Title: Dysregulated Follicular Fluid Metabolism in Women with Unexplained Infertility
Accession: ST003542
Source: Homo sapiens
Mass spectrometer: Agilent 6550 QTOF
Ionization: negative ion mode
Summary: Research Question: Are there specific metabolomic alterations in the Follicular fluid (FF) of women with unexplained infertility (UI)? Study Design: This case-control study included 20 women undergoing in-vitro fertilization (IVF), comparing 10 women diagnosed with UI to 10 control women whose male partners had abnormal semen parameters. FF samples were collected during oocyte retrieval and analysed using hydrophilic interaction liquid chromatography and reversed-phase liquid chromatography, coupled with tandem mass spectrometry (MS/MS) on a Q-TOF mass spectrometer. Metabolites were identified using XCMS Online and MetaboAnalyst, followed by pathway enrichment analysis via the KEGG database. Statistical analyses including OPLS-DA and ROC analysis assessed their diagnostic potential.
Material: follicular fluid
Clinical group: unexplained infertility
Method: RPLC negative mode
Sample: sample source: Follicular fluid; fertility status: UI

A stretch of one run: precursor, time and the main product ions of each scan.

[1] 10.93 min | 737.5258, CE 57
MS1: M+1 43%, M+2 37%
[168.0399[1.000] 255.2273[0.032] 279.2275[0.038] 281.2438[0.024] 687.5394[0.031]]

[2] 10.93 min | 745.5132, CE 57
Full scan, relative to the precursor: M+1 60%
[168.0397[1.000] 169.0435[0.049] 303.2245[0.033] 687.5350[0.031]]

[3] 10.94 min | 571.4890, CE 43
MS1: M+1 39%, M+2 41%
[136.0538[0.512] 275.1816[0.602] 276.9867[0.493] 290.9721[0.538] 293.2004[0.885] 295.2205[1.000] 354.9289[0.644] 390.9617[0.473] 479.4669[0.648] 512.4041[0.456] 519.4099[0.630] 537.4916[0.769] 539.3881[0.694] 555.4617[0.497]]

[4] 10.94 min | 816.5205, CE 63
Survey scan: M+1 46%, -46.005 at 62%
[168.0395[0.213] 224.0648[0.085] 225.2159[0.043] 253.2106[0.065] 255.2285[0.676] 256.2324[0.180] 259.2368[0.066] 271.2165[0.039] 279.2282[1.000] 280.2298[0.208] 281.2416[0.108] 303.2282[0.416] 304.2321[0.087] 305.2431[0.115]]

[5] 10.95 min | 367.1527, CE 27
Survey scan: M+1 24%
[128.9909[0.066] 149.0926[0.115] 180.9145[0.052] 206.1601[0.051] 246.9956[0.073] 258.9939[0.048] 286.9898[0.074] 288.9762[0.049] 289.0063[0.047] 302.9838[0.055] 324.1828[0.055] 326.9810[0.056] 330.0030[0.074] 367.1519[1.000]]

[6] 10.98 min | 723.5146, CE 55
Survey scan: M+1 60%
[140.0082[0.334] 163.0129[0.089] 168.0395[0.399] 196.0090[0.050] 196.0352[0.155] 197.0367[0.047] 279.2285[1.000] 280.2295[0.240] 281.2430[0.259] 289.0249[0.053] 303.2285[0.107] 304.2314[0.081] 305.2455[0.163] 446.3074[0.047]]

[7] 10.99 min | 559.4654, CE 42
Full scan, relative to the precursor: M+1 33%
[168.0385[0.225] 227.0980[0.439] 266.9727[0.323] 283.2600[0.716] 284.2630[0.467] 497.4632[0.945] 498.4690[1.000] 499.4784[0.385] 500.4860[0.269] 541.4524[0.680] 542.4589[0.426] 543.4650[0.974] 544.4749[0.499] 559.4626[0.423]]

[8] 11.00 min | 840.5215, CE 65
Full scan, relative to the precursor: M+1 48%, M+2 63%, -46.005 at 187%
[152.9935[0.086] 168.0401[0.499] 224.0647[0.159] 255.2278[1.000] 256.2328[0.135] 279.2011[0.086] 279.2279[0.659] 280.2299[0.168] 281.2420[0.181] 282.2437[0.071] 283.2421[0.098] 303.2272[0.323] 304.2309[0.074] 305.2436[0.145]]

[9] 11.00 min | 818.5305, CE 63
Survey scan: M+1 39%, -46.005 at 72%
[152.9908[0.048] 168.0383[0.241] 224.0647[0.116] 255.2273[0.627] 256.2317[0.120] 279.2280[1.000] 280.2299[0.408] 281.2431[0.383] 282.2497[0.083] 283.2562[0.058] 303.2292[0.216] 304.2308[0.069] 305.2442[0.372] 306.2489[0.103]]

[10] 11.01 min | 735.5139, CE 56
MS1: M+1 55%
[168.0397[1.000] 169.0432[0.034] 687.5342[0.031]]

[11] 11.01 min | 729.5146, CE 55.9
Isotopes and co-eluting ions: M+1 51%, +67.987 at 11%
[115.0741[0.964] 168.0402[1.000] 216.9858[0.246] 251.2010[0.382] 253.2128[0.273] 281.2425[0.554] 364.3499[0.240] 390.3717[0.369] 391.3680[0.777] 396.3261[0.363] 422.3348[0.554] 423.3445[0.431] 424.3466[0.293] 569.4270[0.238]]

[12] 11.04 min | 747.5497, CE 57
[115.0747[0.028] 122.9820[0.039] 140.0098[0.030] 168.0394[1.000] 169.0424[0.029] 196.0345[0.025] 205.1918[0.026] 267.2627[0.025] 303.2265[0.097] 663.5178[0.020] 687.5280[0.039] 688.5421[0.028]]

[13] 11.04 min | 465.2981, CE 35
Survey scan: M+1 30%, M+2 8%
[183.0282[0.040] 216.9906[0.021] 322.9806[0.024] 332.1753[0.039] 337.1760[0.036] 338.1797[0.051] 346.9637[0.025] 351.1859[0.031] 379.9811[0.022] 388.9280[0.026] 421.3688[0.041] 421.4015[0.054] 447.0067[0.037] 465.2983[1.000]]

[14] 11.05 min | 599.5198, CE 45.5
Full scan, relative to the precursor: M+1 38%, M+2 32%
[108.0221[0.592] 256.2222[0.807] 266.9780[0.462] 269.2074[0.919] 293.0151[1.000] 293.0371[0.799] 296.9923[0.759] 311.1140[0.433] 326.9747[0.613] 372.9908[0.598] 414.9756[0.504] 416.9926[0.701] 501.4983[0.495] 563.5259[0.595]]

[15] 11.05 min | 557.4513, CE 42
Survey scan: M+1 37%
[138.0010[0.083] 195.1364[0.204] 279.2282[0.170] 281.2307[0.088] 283.2598[1.000] 284.2615[0.145] 495.4529[0.239] 497.4660[0.291] 499.4811[0.089] 515.4680[0.130] 539.4357[0.109] 540.4432[0.141] 541.4547[0.312] 542.4570[0.100]]

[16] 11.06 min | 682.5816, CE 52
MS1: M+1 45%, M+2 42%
[113.0213[0.119] 154.9901[0.209] 168.0162[0.119] 168.0391[1.000] 210.0505[0.123] 254.9997[0.193] 322.0361[0.135] 322.9761[0.121] 337.3352[0.136] 396.9879[0.358] 399.0011[0.187] 410.3350[0.168] 460.0573[0.113] 495.9606[0.141]]

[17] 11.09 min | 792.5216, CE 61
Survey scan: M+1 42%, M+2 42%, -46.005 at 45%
[168.0394[0.076] 224.0676[0.046] 255.2293[0.464] 256.2315[0.072] 279.2286[1.000] 280.2314[0.152] 281.2436[0.141] 283.2586[0.022]]

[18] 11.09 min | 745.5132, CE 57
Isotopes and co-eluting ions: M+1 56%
[168.0394[1.000] 169.0411[0.024] 281.2436[0.027] 687.5300[0.029]]

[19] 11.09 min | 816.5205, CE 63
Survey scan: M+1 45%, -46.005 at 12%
[152.9915[0.070] 168.0398[0.251] 205.1915[0.096] 224.0384[0.055] 224.0641[0.110] 255.2284[1.000] 256.2314[0.135] 260.2398[0.063] 279.2285[0.718] 280.2319[0.190] 281.2422[0.192] 303.2268[0.359] 304.2275[0.047] 305.2437[0.352]]

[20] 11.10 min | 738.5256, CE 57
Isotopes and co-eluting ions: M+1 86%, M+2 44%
[140.0086[0.038] 152.9932[0.146] 168.0398[1.000] 169.0430[0.101] 170.0405[0.044] 255.2280[0.064] 279.2289[0.387] 280.2306[0.047] 281.2427[0.076] 283.2587[0.026] 303.2282[0.046] 305.2436[0.038] 688.5381[0.028]]

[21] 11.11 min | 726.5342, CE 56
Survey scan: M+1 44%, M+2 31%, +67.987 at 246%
[115.0165[0.026] 140.0089[0.097] 152.9928[0.061] 163.0140[0.030] 196.0357[0.097] 255.2261[0.029] 267.2657[0.059] 279.2276[1.000] 280.2318[0.206] 281.2422[0.346] 282.2431[0.066] 344.9870[0.032] 364.3559[0.031] 422.3412[0.029]]

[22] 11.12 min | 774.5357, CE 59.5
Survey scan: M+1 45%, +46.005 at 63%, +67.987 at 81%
[121.9980[0.100] 140.0082[0.293] 163.0136[0.092] 168.0399[1.000] 196.0332[0.178] 253.2128[0.367] 254.2142[0.112] 255.2284[0.291] 279.2278[0.573] 281.2420[0.110] 283.2350[0.087] 303.2273[0.131] 329.2432[0.124] 446.2936[0.099]]

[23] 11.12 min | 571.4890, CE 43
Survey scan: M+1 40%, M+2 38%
[127.1084[0.972] 161.0139[0.741] 195.1262[0.928] 220.1308[0.643] 249.2153[0.832] 256.9816[0.816] 279.2238[0.570] 297.2329[1.000] 303.9717[0.933] 326.9787[0.535] 346.9410[0.873] 353.9062[0.896] 531.4694[0.559] 535.5341[0.732]]

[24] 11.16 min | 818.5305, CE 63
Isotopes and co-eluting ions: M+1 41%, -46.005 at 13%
[143.9695[0.040] 168.0397[0.357] 224.0632[0.083] 255.2280[0.631] 256.2319[0.199] 279.2287[1.000] 280.2313[0.325] 281.2432[0.489] 282.2471[0.072] 283.2599[0.087] 284.2531[0.048] 303.2289[0.169] 305.2437[0.576] 306.2451[0.071]]

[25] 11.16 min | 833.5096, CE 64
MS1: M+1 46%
[152.9923[0.309] 153.9965[0.037] 222.9942[0.047] 241.0072[0.566] 242.0129[0.066] 253.2136[0.062] 255.2287[1.000] 256.2304[0.158] 259.0169[0.038] 279.2268[0.724] 280.2302[0.241] 281.2428[0.316] 282.2461[0.101] 283.2598[0.036]]

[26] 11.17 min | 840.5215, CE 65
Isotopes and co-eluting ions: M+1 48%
[168.0396[0.321] 224.0645[0.195] 255.2276[1.000] 256.2306[0.165] 259.2413[0.094] 279.2283[0.205] 281.2440[0.234] 282.2506[0.053] 283.2399[0.113] 283.2608[0.161] 303.2280[0.285] 305.2424[0.147] 327.2282[0.075] 329.2423[0.193]]

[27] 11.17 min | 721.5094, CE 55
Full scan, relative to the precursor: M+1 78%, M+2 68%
[140.0087[0.647] 168.0387[0.559] 179.0318[0.302] 239.2302[0.307] 255.2299[0.326] 279.2293[1.000] 281.2435[0.350] 303.2290[0.725] 305.2435[0.344] 353.2771[0.286] 405.0072[0.231] 410.9804[0.270] 423.2800[0.246] 569.4603[0.250]]

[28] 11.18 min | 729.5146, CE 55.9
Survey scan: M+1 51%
[130.9880[0.212] 168.0383[0.199] 211.9275[0.127] 255.2274[0.186] 265.1426[0.129] 281.2412[1.000] 282.2482[0.733] 295.2495[0.161] 390.3648[0.143] 391.3725[0.251] 396.3293[0.153] 422.3379[0.156] 424.3570[0.339] 425.3525[0.133]]

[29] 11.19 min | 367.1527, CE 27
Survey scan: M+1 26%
[149.0718[0.043] 149.0923[0.050] 198.9979[0.042] 220.9895[0.063] 222.9917[0.039] 232.9867[0.056] 234.9705[0.052] 249.0868[0.042] 264.9851[0.060] 278.9821[0.061] 288.9840[0.046] 322.9866[0.071] 328.9406[0.054] 367.1530[1.000]]

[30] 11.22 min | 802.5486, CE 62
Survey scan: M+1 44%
[168.0393[0.070] 224.0615[0.038] 255.2278[0.412] 256.2312[0.080] 279.2283[1.000] 280.2310[0.191] 281.2430[0.230] 282.2458[0.063] 303.2289[0.033]]

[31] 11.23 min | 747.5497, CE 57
[122.9769[0.022] 140.0090[0.051] 168.0394[1.000] 169.0426[0.044] 196.0292[0.022] 227.1979[0.025] 255.2258[0.079] 281.2442[0.102] 282.2455[0.022] 303.2274[0.075] 304.2349[0.032] 449.3091[0.024] 687.5306[0.024] 688.5458[0.027]]

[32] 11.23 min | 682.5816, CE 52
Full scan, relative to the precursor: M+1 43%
[127.0725[1.000] 255.2251[0.451] 270.9984[0.501] 278.9896[0.333] 285.0299[0.372] 300.0184[0.298] 378.2238[0.344] 379.3639[0.393] 390.9533[0.360] 391.3712[0.377] 424.9789[0.635] 439.9818[0.357] 523.1133[0.402] 575.5935[0.334]]

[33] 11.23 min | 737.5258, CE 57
[152.9905[0.110] 168.0396[1.000] 169.0401[0.046] 227.1971[0.021] 255.2275[0.034] 279.2278[0.214] 280.2305[0.040] 281.2417[0.035] 303.2233[0.029] 364.3487[0.029] 687.5369[0.048] 688.5312[0.024]]

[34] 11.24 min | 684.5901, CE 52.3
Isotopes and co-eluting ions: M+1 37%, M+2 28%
[168.0390[1.000] 224.9890[0.054] 281.2391[0.040] 293.9581[0.037] 297.2744[0.042] 348.9838[0.042] 352.9368[0.053] 362.9836[0.095] 364.9763[0.050] 406.9735[0.047] 439.9380[0.036] 462.9524[0.053] 578.5413[0.045] 643.5932[0.038]]

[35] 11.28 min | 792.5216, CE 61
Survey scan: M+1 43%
[168.0396[0.131] 224.0654[0.046] 255.2283[0.500] 256.2312[0.047] 279.2289[1.000] 280.2316[0.204] 281.1947[0.021] 281.2425[0.284] 282.2459[0.027]]

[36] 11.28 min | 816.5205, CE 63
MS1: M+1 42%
[152.9923[0.081] 168.0401[0.389] 224.0658[0.226] 255.2278[1.000] 256.2319[0.184] 259.2358[0.050] 279.2291[0.909] 280.2316[0.140] 281.2421[0.378] 283.2539[0.056] 303.2283[0.332] 304.2325[0.148] 305.2435[0.640] 306.2469[0.146]]

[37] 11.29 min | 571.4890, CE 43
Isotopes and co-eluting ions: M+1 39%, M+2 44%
[113.0827[0.309] 179.1215[0.268] 194.9881[0.311] 204.9848[0.264] 214.9907[0.410] 242.9907[0.440] 279.2243[0.296] 293.2066[0.334] 295.2201[0.370] 325.9721[0.294] 326.0309[0.345] 329.0656[1.000] 380.9744[0.266] 555.4371[0.290]]

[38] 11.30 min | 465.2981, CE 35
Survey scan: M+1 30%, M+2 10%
[154.9884[0.109] 194.9808[0.108] 194.9996[0.114] 201.0125[0.088] 223.0125[0.091] 277.0192[0.088] 278.9821[0.261] 304.9938[0.095] 378.9525[0.093] 405.3558[0.107] 421.3985[0.211] 423.3377[0.096] 433.1273[0.108] 465.2989[1.000]]

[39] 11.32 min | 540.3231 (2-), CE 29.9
[152.9881[0.041] 168.0415[0.034] 224.0627[0.092] 242.0737[0.028] 255.2278[1.000] 256.2314[0.082] 304.9819[0.026] 354.9993[0.024] 390.9781[0.021] 432.9726[0.023] 480.2977[0.096] 480.9705[0.020] 481.2979[0.035] 543.4476[0.023]]

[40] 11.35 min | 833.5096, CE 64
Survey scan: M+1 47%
[152.9921[0.352] 153.9956[0.034] 222.9966[0.204] 241.0067[0.570] 253.2115[0.112] 255.2285[1.000] 256.2314[0.212] 259.0200[0.039] 279.2285[0.629] 280.2339[0.111] 281.2431[0.828] 282.2458[0.218] 283.2582[0.119] 284.2599[0.033]]

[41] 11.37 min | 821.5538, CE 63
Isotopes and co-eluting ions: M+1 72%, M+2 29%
[152.9918[0.043] 168.0397[0.267] 224.0669[0.050] 255.2290[0.131] 256.2307[0.057] 279.2282[1.000] 280.2321[0.326] 281.2420[0.239] 282.2471[0.101] 283.2593[0.440] 284.2638[0.180] 305.2456[0.085] 307.2566[0.060] 309.2721[0.040]]

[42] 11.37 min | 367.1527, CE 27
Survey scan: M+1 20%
[149.0920[0.115] 179.0268[0.073] 198.9957[0.123] 205.1554[0.084] 206.1646[0.085] 239.0686[0.084] 240.9835[0.109] 282.9766[0.093] 302.9694[0.076] 302.9892[0.113] 318.9647[0.085] 328.9789[0.131] 338.9807[0.077] 367.1509[1.000]]

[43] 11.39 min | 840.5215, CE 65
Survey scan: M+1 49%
[152.9920[0.091] 168.0390[0.503] 224.0645[0.193] 255.2287[1.000] 256.2303[0.142] 259.2358[0.079] 269.2405[0.114] 279.2281[0.204] 281.2432[0.327] 283.2563[0.536] 303.2278[0.765] 305.2441[0.252] 329.2407[0.181] 331.2560[0.097]]

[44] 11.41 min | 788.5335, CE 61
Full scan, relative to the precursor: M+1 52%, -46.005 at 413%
[152.9921[0.090] 168.0399[0.221] 224.0646[0.039] 255.2281[0.490] 256.2328[0.021] 279.2279[1.000] 281.2424[0.119] 282.2439[0.035] 283.2597[0.120] 284.2608[0.035] 303.2302[0.029]]

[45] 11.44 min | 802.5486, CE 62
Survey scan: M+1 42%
[168.0399[0.180] 224.0677[0.060] 255.1823[0.029] 255.2286[0.694] 256.2094[0.032] 256.2321[0.109] 279.2284[0.817] 280.2310[0.198] 281.1825[0.025] 281.2437[1.000] 282.2474[0.132] 283.2608[0.027] 303.2294[0.032]]

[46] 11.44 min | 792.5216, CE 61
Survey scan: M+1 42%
[168.0389[0.274] 182.0167[0.021] 224.0651[0.069] 255.2277[0.796] 256.2315[0.100] 279.2281[0.841] 280.2314[0.211] 281.2439[1.000] 282.2462[0.170] 283.2593[0.074]]

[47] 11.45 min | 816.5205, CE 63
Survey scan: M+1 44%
[168.0395[0.520] 169.0428[0.030] 224.0640[0.110] 255.2274[0.505] 256.2309[0.096] 269.2429[0.058] 279.2285[1.000] 280.2313[0.080] 281.2425[0.202] 282.2465[0.031] 283.2590[0.234] 303.2252[0.157] 305.2439[0.448] 306.2471[0.094]]

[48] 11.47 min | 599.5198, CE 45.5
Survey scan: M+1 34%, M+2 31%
[224.9830[1.000] 238.9715[0.632] 255.9894[0.808] 272.9810[0.774] 324.9853[0.625] 328.9776[0.735] 367.9823[0.938] 376.9792[0.772] 396.9805[0.615] 415.9468[0.755] 418.9681[0.882] 426.9926[0.614] 452.9606[0.720] 474.9323[0.761]]

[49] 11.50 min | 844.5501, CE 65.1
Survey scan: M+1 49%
[168.0389[1.000] 169.0420[0.056] 224.0650[0.091] 255.2254[0.037] 259.2351[0.042] 279.2297[0.129] 281.2404[0.074] 283.2584[0.655] 284.2632[0.108] 303.2271[0.295] 304.2304[0.089] 305.2427[0.303] 306.2444[0.111] 309.2775[0.039]]

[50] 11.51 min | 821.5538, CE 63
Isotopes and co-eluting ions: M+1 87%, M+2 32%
[152.9917[0.026] 168.0392[0.186] 169.0392[0.036] 224.0618[0.102] 255.2277[0.078] 256.2286[0.040] 279.2280[1.000] 280.2306[0.424] 281.2425[0.360] 282.2449[0.092] 283.2582[0.511] 284.2623[0.201] 307.2602[0.028] 309.2694[0.048]]

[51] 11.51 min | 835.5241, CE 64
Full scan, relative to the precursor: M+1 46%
[152.9913[0.474] 153.9961[0.112] 222.9955[0.083] 241.0066[0.486] 253.2117[0.220] 254.2168[0.091] 255.2281[0.658] 256.2321[0.275] 279.2285[0.099] 281.2437[1.000] 282.2473[0.152] 283.2585[0.284] 284.2612[0.071] 305.2407[0.067]]

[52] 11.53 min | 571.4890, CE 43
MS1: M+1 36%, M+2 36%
[108.9867[0.847] 113.0772[0.531] 127.0757[0.715] 137.0592[0.833] 138.9936[0.513] 157.1143[0.733] 204.9734[0.667] 264.9841[0.868] 277.2097[0.824] 298.9952[0.740] 308.9375[0.594] 318.9937[1.000] 376.9614[0.729] 443.9737[0.525]]

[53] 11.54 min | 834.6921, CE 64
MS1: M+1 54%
[152.9934[0.391] 168.0387[0.141] 222.9968[0.123] 241.0080[0.625] 253.2125[0.155] 255.1957[0.073] 255.2284[0.729] 256.2305[0.239] 259.0135[0.068] 279.2249[0.143] 280.2311[0.139] 281.2448[1.000] 282.2469[0.164] 283.2589[0.304]]

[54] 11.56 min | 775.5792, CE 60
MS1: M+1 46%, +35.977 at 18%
[152.9934[0.061] 168.0389[1.000] 169.0364[0.070] 209.1138[0.031] 224.0645[0.055] 253.2086[0.031] 255.2281[0.646] 256.2231[0.080] 279.2276[0.241] 281.2428[0.341] 282.2446[0.041] 283.2558[0.112] 284.2670[0.046] 303.2256[0.049]]

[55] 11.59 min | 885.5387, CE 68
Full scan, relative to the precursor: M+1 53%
[152.9927[0.207] 153.9963[0.029] 222.9985[0.080] 241.0069[0.464] 259.0184[0.037] 259.2353[0.039] 283.2602[1.000] 284.2636[0.240] 285.2600[0.027] 303.2273[0.201] 304.2279[0.032] 305.2431[0.196] 306.2454[0.053] 315.0409[0.040]]

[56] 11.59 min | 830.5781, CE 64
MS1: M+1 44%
[122.9815[0.030] 152.9926[0.075] 168.0393[0.300] 224.0662[0.077] 255.2279[0.131] 257.2269[0.031] 279.2281[1.000] 280.2278[0.180] 281.2437[0.336] 282.2449[0.032] 283.2592[0.584] 284.2610[0.122] 305.2404[0.030] 307.2549[0.064]]

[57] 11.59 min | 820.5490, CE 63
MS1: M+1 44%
[168.0395[0.258] 224.0649[0.047] 255.2261[0.058] 279.2282[1.000] 280.2299[0.213] 281.2427[0.281] 282.2484[0.057] 283.2579[0.511] 284.2622[0.143] 307.2599[0.068] 309.2699[0.020]]

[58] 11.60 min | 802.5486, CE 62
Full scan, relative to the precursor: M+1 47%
[152.9913[0.024] 168.0390[0.353] 169.0431[0.020] 224.0639[0.065] 253.2131[0.029] 255.2283[0.596] 256.2299[0.103] 279.2278[0.431] 280.2311[0.098] 281.2436[1.000] 282.2483[0.173] 283.2584[0.025]]

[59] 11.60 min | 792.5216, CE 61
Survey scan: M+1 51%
[152.9916[0.042] 168.0392[0.706] 224.0644[0.077] 255.2278[0.736] 256.2311[0.123] 279.2274[0.524] 280.2275[0.077] 281.2429[1.000] 282.2466[0.148] 283.2567[0.066] 303.2273[0.026]]

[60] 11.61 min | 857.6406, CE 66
[152.9919[0.101] 168.0392[1.000] 169.0432[0.074] 222.9973[0.088] 241.0070[0.279] 255.2269[0.142] 279.2281[0.469] 281.2439[0.157] 283.2587[0.350] 284.2631[0.073] 303.2256[0.059] 305.2413[0.152] 306.2440[0.077] 307.2548[0.054]]

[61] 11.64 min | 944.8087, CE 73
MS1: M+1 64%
[218.9807[1.000] 256.2221[0.571] 281.2447[0.947] 303.2300[0.584] 306.9918[0.525] 340.9709[0.578] 345.9755[0.633] 457.9544[0.830] 507.9430[0.600] 547.9881[0.562] 582.9252[0.583] 623.9980[0.563] 638.2688[0.501] 666.9955[0.500]]

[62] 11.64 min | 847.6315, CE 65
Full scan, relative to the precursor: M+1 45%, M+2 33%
[168.0394[1.000] 169.0421[0.084] 279.2265[0.032] 283.2581[0.125] 284.2584[0.037] 305.2424[0.089] 306.2472[0.059] 307.2594[0.049] 309.2733[0.025]]

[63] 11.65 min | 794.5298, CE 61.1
[152.9923[0.042] 168.0395[0.692] 169.0444[0.035] 224.0663[0.055] 255.2268[0.673] 256.2289[0.106] 279.2264[0.182] 280.2306[0.035] 281.2437[1.000] 282.2149[0.033] 282.2460[0.224] 283.2227[0.029] 283.2581[0.197] 305.2425[0.040]]

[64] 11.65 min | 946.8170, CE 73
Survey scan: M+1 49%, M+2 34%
[188.9880[0.824] 221.0772[1.000] 254.9969[0.680] 279.2278[0.559] 281.2450[0.618] 289.0652[0.706] 290.9746[0.748] 304.2311[0.650] 351.9836[0.982] 358.9807[0.549] 439.9765[0.532] 492.9333[0.532] 524.9644[0.833] 552.9005[0.562]]

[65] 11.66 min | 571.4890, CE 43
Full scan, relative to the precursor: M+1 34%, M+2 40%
[130.9878[0.491] 173.9889[0.445] 222.9827[0.449] 270.9756[0.526] 270.9888[0.518] 293.2010[1.000] 326.9471[0.589] 330.9504[0.501] 335.2645[0.538] 338.9813[0.528] 339.9889[0.547] 349.9890[0.512] 388.9937[0.491] 392.9941[0.480]]

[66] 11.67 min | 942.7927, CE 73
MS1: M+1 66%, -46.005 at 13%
[114.9866[0.668] 140.0417[1.000] 255.2254[0.828] 303.2236[0.595] 339.9688[0.590] 349.2273[0.667] 360.9831[0.769] 364.3541[0.787] 364.9763[0.947] 429.9749[0.800] 510.9749[0.646] 548.9500[0.704] 556.9904[0.706] 626.9713[0.599]]

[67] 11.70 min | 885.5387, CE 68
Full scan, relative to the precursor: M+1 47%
[152.9918[0.250] 222.9977[0.069] 241.0058[0.464] 242.0112[0.054] 259.0185[0.042] 283.2592[1.000] 284.2640[0.157] 285.2660[0.051] 297.0306[0.043] 303.2272[0.299] 304.2301[0.091] 305.2434[0.261] 306.2485[0.028] 315.0444[0.042]]

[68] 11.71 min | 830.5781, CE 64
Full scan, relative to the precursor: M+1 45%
[168.0395[0.568] 169.0428[0.045] 224.0631[0.080] 255.2267[0.109] 256.2228[0.031] 279.2273[1.000] 280.2305[0.158] 281.2441[0.501] 282.2453[0.044] 283.2076[0.034] 283.2589[0.557] 284.2616[0.075] 307.2577[0.053] 309.2689[0.052]]

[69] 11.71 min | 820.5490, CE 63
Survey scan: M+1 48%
[168.0393[0.642] 169.0276[0.043] 169.0424[0.059] 224.0651[0.078] 255.2287[0.062] 256.2326[0.027] 279.2281[1.000] 280.2312[0.230] 281.2434[0.444] 282.2442[0.062] 283.2593[0.547] 284.2613[0.058] 285.2634[0.027] 307.2634[0.035]]

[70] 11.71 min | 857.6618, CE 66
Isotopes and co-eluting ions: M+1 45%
[152.9941[0.041] 168.0392[1.000] 169.0421[0.038] 222.9973[0.036] 241.0071[0.092] 255.2257[0.029] 279.2274[0.175] 281.2418[0.046] 283.2579[0.183] 284.2607[0.026] 305.2433[0.059] 306.2450[0.026] 307.2563[0.057] 309.2747[0.044]]

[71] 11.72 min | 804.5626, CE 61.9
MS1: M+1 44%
[152.9901[0.045] 168.0397[0.561] 224.0616[0.042] 255.2282[0.803] 256.2310[0.145] 269.2418[0.050] 275.1336[0.042] 279.2280[0.178] 280.2285[0.070] 281.2432[1.000] 282.2476[0.194] 283.2589[0.279] 284.2591[0.075] 439.0200[0.047]]

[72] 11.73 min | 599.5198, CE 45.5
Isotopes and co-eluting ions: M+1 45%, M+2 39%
[136.9652[0.787] 154.9928[0.737] 180.9852[0.759] 204.9848[0.593] 282.9998[0.947] 285.0074[0.831] 286.9572[0.755] 286.9912[1.000] 308.9758[0.908] 310.0096[0.704] 326.9348[0.578] 328.9797[0.759] 390.9622[0.676] 431.9924[0.744]]

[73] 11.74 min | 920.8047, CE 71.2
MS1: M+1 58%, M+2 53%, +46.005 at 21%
[120.9349[0.724] 136.9969[0.415] 148.9779[0.598] 229.1331[0.786] 256.1216[0.444] 292.9808[0.660] 298.9878[0.627] 303.2305[1.000] 404.0007[0.482] 445.0174[0.574] 467.9326[0.492] 620.9525[0.600] 740.9331[0.491] 901.4233[0.482]]

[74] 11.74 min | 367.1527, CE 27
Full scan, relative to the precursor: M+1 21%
[102.9990[0.095] 112.9788[0.130] 130.9919[0.077] 216.9895[0.091] 222.9785[0.077] 245.0348[0.080] 250.9755[0.118] 264.9843[0.121] 275.1186[0.087] 306.9763[0.136] 327.9806[0.095] 328.9842[0.093] 348.9778[0.167] 367.1530[1.000]]

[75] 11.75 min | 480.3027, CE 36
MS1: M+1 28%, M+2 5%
[120.9889[0.060] 168.0381[0.046] 216.9877[0.047] 224.0647[0.148] 255.2269[1.000] 256.2301[0.170] 257.2334[0.047] 271.1994[0.038] 283.2582[0.066] 316.9837[0.046] 328.9630[0.037] 336.9834[0.048] 372.9798[0.042] 402.9587[0.039]]

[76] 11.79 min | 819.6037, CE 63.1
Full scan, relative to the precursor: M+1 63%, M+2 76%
[168.0390[1.000] 169.0418[0.034] 224.0639[0.048] 255.2258[0.026] 279.2277[0.620] 280.2312[0.103] 281.2429[0.285] 282.2490[0.029] 283.2580[0.425] 284.2632[0.084] 307.2593[0.038] 309.2714[0.032]]

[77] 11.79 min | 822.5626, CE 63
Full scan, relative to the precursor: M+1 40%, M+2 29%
[168.0392[1.000] 169.0427[0.050] 224.0636[0.051] 255.2272[0.114] 279.2263[0.398] 280.2279[0.117] 281.2440[0.843] 282.2468[0.214] 282.2682[0.060] 283.2590[0.666] 284.2620[0.148] 309.2756[0.097] 310.2787[0.047] 326.9790[0.036]]

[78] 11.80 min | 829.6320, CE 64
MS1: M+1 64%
[122.9815[0.048] 168.0391[1.000] 169.0412[0.039] 224.0650[0.065] 255.2274[0.045] 279.2275[0.582] 280.2313[0.104] 281.2436[0.280] 283.2585[0.324] 284.2619[0.048] 305.2431[0.028] 307.2582[0.049]]

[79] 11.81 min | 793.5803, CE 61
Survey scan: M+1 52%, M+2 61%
[168.0394[1.000] 169.0407[0.052] 224.0633[0.050] 255.2270[0.354] 256.2312[0.056] 279.2279[0.162] 280.2297[0.087] 281.2429[0.366] 282.2459[0.073] 283.2585[0.079]]

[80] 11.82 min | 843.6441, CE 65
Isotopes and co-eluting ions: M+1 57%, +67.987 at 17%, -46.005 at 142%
[168.0392[1.000] 169.0418[0.028] 283.2584[0.064] 303.2275[0.023] 305.2426[0.066]]

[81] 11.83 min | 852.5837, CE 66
[168.0393[1.000] 169.0414[0.024] 283.2585[0.093] 303.2267[0.037] 305.2444[0.062] 795.6287[0.035]]

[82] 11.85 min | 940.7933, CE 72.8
[100.9303[0.784] 112.8976[0.732] 168.0388[0.813] 180.9853[0.831] 208.9679[0.692] 225.1238[1.000] 241.0071[0.821] 272.9756[0.794] 276.9831[0.690] 290.9772[0.773] 328.9665[0.812] 337.3034[0.773] 545.9835[0.794] 654.9597[0.826]]

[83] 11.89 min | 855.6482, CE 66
[168.0394[1.000] 169.0417[0.046]]

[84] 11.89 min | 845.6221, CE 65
[168.0395[1.000] 169.0422[0.037]]

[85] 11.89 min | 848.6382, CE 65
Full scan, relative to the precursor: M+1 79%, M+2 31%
[168.0390[1.000] 169.0415[0.096] 170.0432[0.030] 255.2286[0.020] 307.2591[0.027] 309.2697[0.023] 798.6466[0.025]]

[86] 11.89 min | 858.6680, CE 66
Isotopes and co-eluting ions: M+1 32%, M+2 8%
[152.9909[0.052] 168.0389[1.000] 169.0418[0.112] 170.0426[0.029] 222.9953[0.025] 241.0054[0.063] 279.2256[0.095] 280.2287[0.025] 281.2451[0.050] 283.2578[0.112] 307.2589[0.045]]

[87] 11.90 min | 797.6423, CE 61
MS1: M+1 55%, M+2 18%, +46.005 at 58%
[168.0386[1.000] 169.0427[0.059] 170.0464[0.031] 255.2253[0.044] 256.2318[0.034] 257.2329[0.032] 281.2403[0.023] 282.2290[0.033] 283.2576[0.031] 284.2605[0.028] 307.2621[0.034]]

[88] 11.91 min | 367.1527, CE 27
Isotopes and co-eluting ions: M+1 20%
[116.9923[0.099] 149.0927[0.121] 178.9878[0.191] 205.1547[0.259] 232.9819[0.173] 236.9972[0.114] 242.9819[0.100] 243.9870[0.088] 244.9778[0.092] 288.9881[0.097] 330.9677[0.119] 348.9814[0.114] 351.0028[0.096] 367.1513[1.000]]

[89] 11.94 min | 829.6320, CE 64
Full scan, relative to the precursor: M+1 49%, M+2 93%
[168.0391[1.000] 169.0432[0.041] 279.2278[0.213] 280.2299[0.052] 281.2429[0.141] 283.2586[0.111] 284.2618[0.025]]

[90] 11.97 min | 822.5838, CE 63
[152.9929[0.022] 168.0391[1.000] 169.0424[0.115] 170.0446[0.081] 242.9715[0.021] 255.2290[0.049] 256.2318[0.024] 279.2263[0.161] 280.2294[0.052] 281.2428[0.382] 282.2458[0.072] 283.2592[0.389] 284.2619[0.062] 309.2755[0.051]]

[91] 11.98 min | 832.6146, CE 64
[168.0394[1.000] 169.0389[0.069] 241.0086[0.029] 255.2281[0.087] 256.2318[0.030] 279.2287[0.070] 281.2419[0.154] 282.2497[0.031] 283.2577[0.083]]
